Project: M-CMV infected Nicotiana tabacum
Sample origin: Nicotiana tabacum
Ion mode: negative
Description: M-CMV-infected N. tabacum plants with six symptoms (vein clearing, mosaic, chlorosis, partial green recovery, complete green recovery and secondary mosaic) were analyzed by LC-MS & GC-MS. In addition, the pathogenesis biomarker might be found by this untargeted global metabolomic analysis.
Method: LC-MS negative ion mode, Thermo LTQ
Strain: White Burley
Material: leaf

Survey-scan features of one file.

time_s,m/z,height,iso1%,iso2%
274,577.2,6.6e2,-,-
274,483.1,6.4e2,-,-
274,359.3,6.4e2,-,-
274,434.2,6.3e2,-,-
274,481.3,5.4e2,-,-
274,755.6,5.3e2,-,-
274,559.4,6.5e2,-,-
274,518.5,6.3e2,-,-
274,965.4,5.4e2,-,-
275,385.3,2.2e3,37,22
275,357.4,1.0e3,-,-
275,516.9,7.9e2,-,-
275,373.3,7.4e2,-,-
275,454.5,6.9e2,-,-
275,777.4,1.1e3,-,-
275,383.2,8.6e2,-,-
275,358.5,6.2e2,-,-
275,378.3,5.7e2,-,-
275,384.4,5.4e2,-,-
276,341.3,1.6e3,-,-
276,307.3,1.4e3,-,-
276,315.1,1.2e3,-,-
276,308.5,9.7e2,-,-
276,286.6,8.0e2,-,-
276,348.4,7.4e2,-,-
276,564.5,6.2e2,-,-
276,658.7,5.8e2,-,-
276,705.4,5.5e2,-,-
277,856.9,2.6e3,-,-
277,539.4,1.4e3,39,-
277,691.2,1.3e3,46,26
277,807.2,1.7e3,-,-
277,433.2,1.3e3,-,-
277,626.4,6.9e2,63,-
277,605.1,6.7e2,-,-
277,525.4,6.5e2,-,-
277,405.3,6.4e2,-,-
277,431.2,6.3e2,-,-
277,602.8,5.9e2,-,-
277,819.9,5.5e2,-,-
277,492.3,5.3e2,-,-
278,579.3,4.2e3,40,-
278,197.2,2.2e3,-,-
278,642.3,1.3e3,-,-
278,365.1,9.1e2,-,-
278,601.4,6.9e2,-,-
278,289.1,1.6e3,19,-
278,355.3,1.4e3,-,-
278,132.1,1.3e3,-,-
278,724.3,1.1e3,-,-
278,432.4,5.7e2,-,-
279,323.3,2.5e3,-,-
279,356.7,1.6e3,-,-
279,224.2,6.1e2,-,-
279,572.3,6.0e2,-,-
279,259.0,5.8e2,-,-
279,489.2,5.3e2,-,-
279,351.2,1.1e3,-,-
279,300.7,7.3e2,-,-
279,378.6,6.6e2,-,-
279,332.3,5.7e2,-,-
279,412.5,5.4e2,-,-
280,174.2,3.0e3,-,-
280,835.4,2.6e3,78,-
280,747.1,1.4e3,-,-
280,546.3,6.1e2,-,-
280,370.6,9.7e2,-,-
280,369.3,8.6e2,-,-
280,748.5,7.8e2,57,-
281,699.1,3.5e3,-,-
281,217.2,1.7e3,25,-
281,563.4,1.1e3,-,-
281,597.4,1.1e3,55,-
281,689.3,8.8e2,-,-
281,684.3,5.7e2,-,-
281,110.1,5.4e2,-,-
281,555.3,3.0e3,44,17
281,239.0,1.6e3,-,-
281,665.5,1.0e3,-,-
281,666.3,7.3e2,-,-
281,314.3,7.0e2,-,-
281,802.6,6.2e2,-,-
281,618.4,5.4e2,-,-
282,209.2,4.4e3,20,-
282,250.3,1.8e3,-,-
282,453.3,1.5e3,38,-
282,273.0,1.2e3,-,-
282,271.2,1.1e3,-,-
282,808.1,1.0e3,43,-
282,312.5,1.0e3,-,-
282,727.4,6.1e2,59,-
282,388.5,5.5e2,-,-
282,459.3,1.3e3,38,28
282,484.5,8.1e2,-,-
282,833.4,7.0e2,66,-
282,396.1,6.1e2,-,-
282,690.3,5.3e2,-,-
283,565.4,1.4e3,-,-
283,683.5,1.1e3,-,-
283,189.1,8.2e2,-,-
